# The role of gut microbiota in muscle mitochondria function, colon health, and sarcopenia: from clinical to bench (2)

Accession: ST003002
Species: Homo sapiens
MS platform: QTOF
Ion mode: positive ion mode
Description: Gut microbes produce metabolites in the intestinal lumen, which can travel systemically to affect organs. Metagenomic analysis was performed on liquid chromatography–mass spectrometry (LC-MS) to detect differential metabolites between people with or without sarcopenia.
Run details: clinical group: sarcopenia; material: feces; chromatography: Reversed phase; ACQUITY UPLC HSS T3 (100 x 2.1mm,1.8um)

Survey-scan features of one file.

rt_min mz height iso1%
0.23 694.1 3.0e2 -
0.26 526.4 2.3e2 -
0.49 694.1 2.4e2 -
0.67 960.0 4.2e2 -
0.68 280.9 1.2e3 -
0.68 365.9 9.6e2 -
0.68 458.9 8.8e2 -
0.68 141.9 5.1e2 -
0.68 214.8 4.5e2 -
0.69 398.9 9.0e2 -
0.69 335.9 7.9e2 -
0.69 220.9 5.1e2 -
0.69 225.0 4.0e2 -
0.70 496.9 1.2e3 -
0.71 594.9 1.4e3 -
0.71 416.9 1.1e3 -
0.71 572.9 1.1e3 -
0.71 708.8 1.1e3 -
0.71 419.0 7.2e2 -
0.71 710.8 5.9e2 -
0.71 631.8 5.6e2 -
0.71 596.9 5.1e2 -
0.71 321.0 4.7e2 -
0.71 692.9 4.7e2 -
0.71 251.0 4.1e2 -
0.71 672.9 3.8e2 -
0.71 604.8 3.2e2 -
0.71 724.8 7.8e2 -
0.71 336.9 7.5e2 -
0.71 670.9 6.1e2 -
0.72 574.9 4.7e2 -
0.73 152.0 6.1e2 -
0.73 84.9 4.2e2 -
0.74 166.0 1.3e3 -
0.74 280.0 9.0e2 -
0.74 308.9 8.5e2 -
0.74 182.0 8.2e2 -
0.74 476.9 7.2e2 -
0.74 463.0 6.3e2 -
0.74 129.1 5.2e2 -
0.74 359.9 3.7e2 -
0.75 406.0 9.3e2 -
0.75 261.9 6.1e2 -
0.75 252.0 3.4e2 -
0.76 198.0 9.4e2 -
0.76 490.9 5.7e2 -
0.78 612.8 5.9e2 -
0.78 588.9 3.6e2 -
0.79 432.9 5.0e2 -
0.80 514.9 5.9e2 -
0.80 318.9 4.6e2 -
0.80 194.0 4.0e2 -
0.80 219.0 1.0e3 -
0.81 141.0 9.0e2 -
0.82 301.2 1.1e3 -
0.82 139.0 9.9e2 -
0.82 186.1 8.8e2 -
0.82 187.1 7.1e2 -
0.82 107.1 6.8e2 -
0.83 171.1 1.1e3 -
0.83 175.1 7.6e2 -
0.83 176.2 6.1e2 -
0.83 141.0 5.7e2 -
0.83 154.1 4.3e2 -
0.83 155.1 3.9e2 -
0.83 85.0 3.3e2 -
0.84 70.1 1.1e3 -
0.84 87.0 1.1e3 -
0.84 213.1 7.7e2 -
0.84 149.1 7.0e2 -
0.84 144.1 6.0e2 -
0.84 84.0 5.0e2 -
0.88 283.2 5.0e2 -
0.88 75.1 4.9e2 -
0.89 279.0 1.2e3 -
0.89 417.0 1.2e3 -
0.89 303.0 1.0e3 -
0.89 383.0 9.4e2 -
0.89 262.1 9.2e2 -
0.89 243.0 9.1e2 -
0.89 401.0 9.1e2 -
0.89 294.9 8.5e2 -
0.89 82.0 7.8e2 -
0.89 83.5 7.2e2 -
0.89 339.0 6.4e2 -
0.89 323.0 4.9e2 -
0.89 421.0 4.2e2 -
0.89 354.9 4.1e2 -
0.89 403.0 3.2e2 -
0.89 317.0 2.8e2 -
0.90 90.5 1.2e3 -
0.90 333.0 1.1e3 -
0.90 83.0 8.3e2 -
0.90 89.1 7.4e2 -
0.90 122.5 7.2e2 -
0.90 75.0 6.9e2 -
0.90 98.5 6.2e2 -
0.90 200.2 6.0e2 -
0.90 376.0 5.3e2 -
0.90 430.1 4.5e2 -
0.90 112.9 3.5e2 -
0.90 129.5 9.9e2 -
0.90 171.1 9.0e2 -
0.90 100.1 6.5e2 -
0.90 263.0 5.2e2 -
0.90 103.0 3.8e2 -
0.91 181.0 1.0e3 -
0.91 325.2 1.0e3 -
0.91 309.0 4.5e2 -
0.92 147.1 1.3e3 -
0.93 91.5 4.6e2 -
0.93 150.0 3.9e2 -
0.94 215.0 3.9e2 -
0.94 242.0 3.6e2 -
0.95 195.0 9.0e2 -
0.95 169.1 8.3e2 -
0.95 242.0 8.2e2 -
0.95 352.0 7.1e2 -
0.95 243.1 6.6e2 -
0.95 368.0 4.2e2 -
0.95 63.0 3.9e2 -
0.95 152.1 8.3e2 -
0.95 123.1 6.5e2 -
0.95 137.5 4.7e2 -
0.95 182.1 4.5e2 -
0.95 273.0 3.5e2 -
0.95 51.0 3.5e2 -
0.95 274.2 3.3e2 -
0.96 216.2 1.3e3 -
0.96 183.1 1.2e3 -
0.96 124.0 1.2e3 -
0.96 176.2 1.1e3 -
0.96 131.1 8.8e2 -
0.96 87.0 7.3e2 -
0.96 257.2 6.8e2 -
0.96 231.0 4.8e2 -
0.96 219.1 4.5e2 -
0.96 157.1 4.5e2 -
0.96 336.0 4.4e2 -
0.96 223.0 4.0e2 -
0.97 51.5 8.0e2 -
0.97 98.5 7.1e2 -
0.97 301.3 5.2e2 -
0.97 78.0 3.7e2 -
0.97 410.0 3.1e2 -
0.98 135.1 1.1e3 -
0.98 171.1 9.6e2 -
0.98 168.1 7.5e2 -
0.98 201.2 7.0e2 -
0.99 250.0 5.7e2 -
0.99 116.1 4.1e2 -
0.99 62.0 4.1e2 -
0.99 107.0 3.2e2 -
0.99 114.9 2.5e2 -
1.00 210.0 1.2e3 -
1.00 151.0 7.9e2 -
1.00 66.0 7.1e2 -
1.00 55.1 7.0e2 -
1.00 271.0 6.6e2 -
1.00 141.1 4.0e2 -
1.00 130.1 1.0e3 -
1.00 153.1 4.7e2 -
1.00 254.0 3.9e2 -
1.01 61.0 1.3e3 -
1.01 114.1 8.0e2 -
1.01 85.0 4.7e2 -
1.02 260.2 9.9e2 -
1.02 149.0 3.9e2 -
1.03 114.1 9.4e2 -
1.03 178.0 7.7e2 -
1.03 292.9 3.0e2 -
1.03 194.0 2.6e2 -
1.04 128.1 6.5e2 -
1.04 275.2 4.9e2 -
1.04 129.1 2.8e2 -
1.05 102.1 8.4e2 -
1.05 99.1 5.5e2 -
1.06 162.1 4.2e2 -
1.06 167.1 3.3e2 -
1.08 205.1 8.4e2 -
1.10 200.2 1.3e3 -
1.10 180.0 1.1e3 -
1.10 306.1 4.0e2 -
1.10 185.1 3.0e2 -
1.11 210.1 8.6e2 -
1.11 187.1 6.4e2 -
1.11 129.1 5.9e2 -
1.11 197.1 5.8e2 -
1.11 94.0 4.1e2 -
1.11 207.1 3.8e2 -
1.11 243.1 3.4e2 -
1.12 155.1 1.2e3 -
1.12 102.1 9.2e2 -
1.12 56.1 8.2e2 -
1.12 91.1 8.0e2 -
1.12 332.2 7.5e2 -
1.12 178.1 6.7e2 -
1.12 88.0 6.2e2 -
1.12 128.1 6.2e2 -
1.12 241.1 5.4e2 -
1.12 166.1 4.9e2 -
1.12 283.1 4.6e2 -
1.12 272.1 4.2e2 -
1.12 225.1 3.8e2 -
1.12 241.2 3.7e2 -
1.12 194.1 3.7e2 -
1.12 209.1 2.9e2 -
1.13 84.1 1.2e3 -
1.13 175.0 8.3e2 -
1.13 217.1 7.9e2 -
1.13 196.1 7.8e2 -
1.13 102.1 7.8e2 -
1.13 303.2 7.4e2 -
1.13 398.1 6.5e2 -
1.13 80.0 6.4e2 -
1.13 226.1 5.8e2 -
1.13 201.1 5.4e2 -
1.13 74.1 5.1e2 -
1.13 110.0 4.6e2 -
1.13 255.1 4.2e2 -
1.13 211.1 3.7e2 -
1.13 389.2 3.2e2 -
1.14 367.2 1.3e3 -
1.14 144.1 1.2e3 -
1.14 493.2 8.2e2 -
1.14 186.1 6.4e2 -
1.14 269.2 6.3e2 -
1.14 212.1 5.4e2 -
1.14 170.1 4.1e2 -
1.14 199.1 3.7e2 -
1.14 266.1 3.3e2 -
1.14 244.1 3.3e2 -
1.15 84.0 1.1e3 -
1.15 113.0 1.1e3 -
1.15 274.1 8.5e2 -
1.15 148.1 4.9e2 -
1.15 76.1 4.4e2 -
1.15 98.1 6.4e2 -
1.15 278.1 3.9e2 -
1.15 296.1 3.2e2 -
1.16 104.1 1.3e3 -
1.16 232.0 7.9e2 -
1.16 172.1 7.5e2 -
1.16 224.1 7.1e2 -
1.17 229.1 1.1e3 -
1.17 77.0 7.5e2 -
1.17 71.0 4.6e2 -
1.18 261.1 8.1e2 -
1.18 130.1 5.9e2 -
1.18 331.2 4.6e2 -
1.18 324.1 4.1e2 -
1.18 286.1 4.0e2 -
1.18 343.0 4.0e2 -
1.19 176.1 5.9e2 -
1.19 268.0 5.6e2 -
1.19 308.1 3.7e2 -
1.19 252.1 3.6e2 -
1.20 142.1 1.2e3 -
1.20 233.0 9.2e2 -
1.20 176.1 8.8e2 -
1.20 248.1 7.2e2 -
1.20 192.0 4.6e2 -
1.20 323.0 4.6e2 -
1.20 311.1 3.6e2 -
1.20 308.1 8.9e2 -
1.20 214.1 6.8e2 -
1.21 259.1 1.1e3 -
1.21 158.1 9.0e2 -
1.21 281.1 6.6e2 -
1.21 253.1 5.0e2 -
1.21 361.2 2.5e2 -
1.22 292.1 8.6e2 -
1.22 198.1 4.3e2 -
1.22 228.1 3.6e2 -
1.23 400.2 3.9e2 -
1.23 317.2 3.3e2 -
1.23 194.1 3.1e2 -
1.24 114.0 6.4e2 -
1.24 178.0 6.1e2 -
1.24 252.1 2.7e2 -
1.25 236.0 1.1e3 -
1.25 217.1 1.1e3 -
1.25 225.1 8.5e2 -
1.25 174.1 6.5e2 -
1.25 283.1 5.7e2 -
1.25 188.1 5.5e2 -
1.25 202.1 4.4e2 -
1.25 314.0 3.5e2 -
1.25 124.1 1.2e3 -
1.25 178.1 1.1e3 -
1.25 157.0 1.0e3 -
1.25 268.1 9.2e2 -
1.25 221.0 5.8e2 -
1.25 202.1 5.8e2 -
1.25 331.2 4.1e2 -
1.25 114.1 4.1e2 -
1.25 163.1 3.5e2 -
1.25 108.1 3.4e2 -
1.26 264.1 6.2e2 -
1.26 235.0 4.2e2 -
1.26 230.2 3.9e2 -
1.26 209.1 3.7e2 -
1.27 217.2 1.2e3 -
1.27 196.1 4.9e2 -
1.27 130.1 4.8e2 -
1.27 190.0 4.3e2 -
1.27 87.0 4.3e2 -
1.28 210.1 6.4e2 -
1.28 251.1 6.4e2 -
1.28 143.0 5.9e2 -
1.28 269.1 4.8e2 -
1.28 242.1 3.7e2 -
1.29 267.1 7.9e2 -
1.29 173.1 7.6e2 -
1.29 192.0 7.1e2 -
1.29 256.1 4.5e2 -
1.29 57.0 4.0e2 -
1.29 200.1 3.7e2 -
1.29 280.1 3.3e2 -
1.29 155.0 3.2e2 -
1.30 138.1 6.6e2 -
1.30 302.2 5.0e2 -
1.30 107.0 4.2e2 -
1.30 94.0 3.6e2 -
1.30 129.1 3.6e2 -
1.30 204.1 3.0e2 -
1.30 74.1 1.0e3 -
1.30 71.0 6.7e2 -
1.30 82.0 3.0e2 -
1.30 88.0 2.5e2 -
1.31 322.1 7.5e2 -
1.31 111.0 6.1e2 -
1.31 156.1 5.5e2 -
1.31 135.0 3.5e2 -
1.32 101.0 1.1e3 -
1.32 306.1 5.8e2 -
1.32 240.1 3.1e2 -
1.32 154.0 2.9e2 -
1.33 84.1 6.4e2 -
1.33 212.1 5.5e2 -
1.33 141.0 5.4e2 -
1.34 335.0 3.8e2 -
1.34 241.1 3.4e2 -
1.34 263.0 3.1e2 -
1.34 189.1 5.4e2 -
1.34 253.1 2.9e2 -
1.35 98.1 5.9e2 -
1.36 101.0 9.9e2 -
1.36 143.0 7.5e2 -
1.36 141.0 6.4e2 -
1.36 221.1 5.7e2 -
1.36 127.1 3.3e2 -
1.36 368.0 2.9e2 -
1.37 187.2 1.2e3 -
1.37 182.1 1.1e3 -
1.38 494.2 5.2e2 -
1.39 71.0 8.7e2 -
1.39 229.1 7.5e2 -
1.39 200.0 4.4e2 -
1.39 173.1 4.3e2 -
1.39 300.1 6.3e2 -
1.39 128.1 4.6e2 -
1.39 195.0 3.1e2 -
1.40 90.1 6.1e2 -
1.40 178.1 4.4e2 -
1.40 245.1 4.1e2 -
1.40 154.1 3.6e2 -
1.41 126.1 4.9e2 -
1.41 142.1 3.0e2 -
1.42 150.1 8.6e2 -
1.42 114.1 6.8e2 -
1.42 181.0 5.8e2 -
1.43 267.1 1.1e3 -
1.43 239.1 6.6e2 -
1.43 84.1 6.1e2 -
1.43 141.0 6.0e2 -
1.44 71.0 6.8e2 -
1.44 128.1 4.4e2 -
1.44 275.1 3.7e2 -
1.44 148.1 3.1e2 -
1.44 169.0 2.8e2 -
1.44 204.1 3.7e2 -
1.45 174.1 2.8e2 -
1.46 101.0 8.8e2 -
1.46 226.1 3.0e2 -
1.47 294.2 4.9e2 -
1.47 74.9 3.0e2 -
1.48 158.1 7.7e2 -
1.48 150.1 5.7e2 -
1.48 91.0 4.0e2 -
1.48 171.1 3.5e2 -
1.49 198.1 9.3e2 -
1.49 257.2 7.3e2 -
1.49 158.1 6.3e2 -
1.49 155.1 5.9e2 -
1.49 181.1 4.0e2 -
1.49 78.0 3.6e2 -
1.49 216.0 3.2e2 -
1.49 227.9 3.1e2 -
1.49 87.9 3.0e2 -
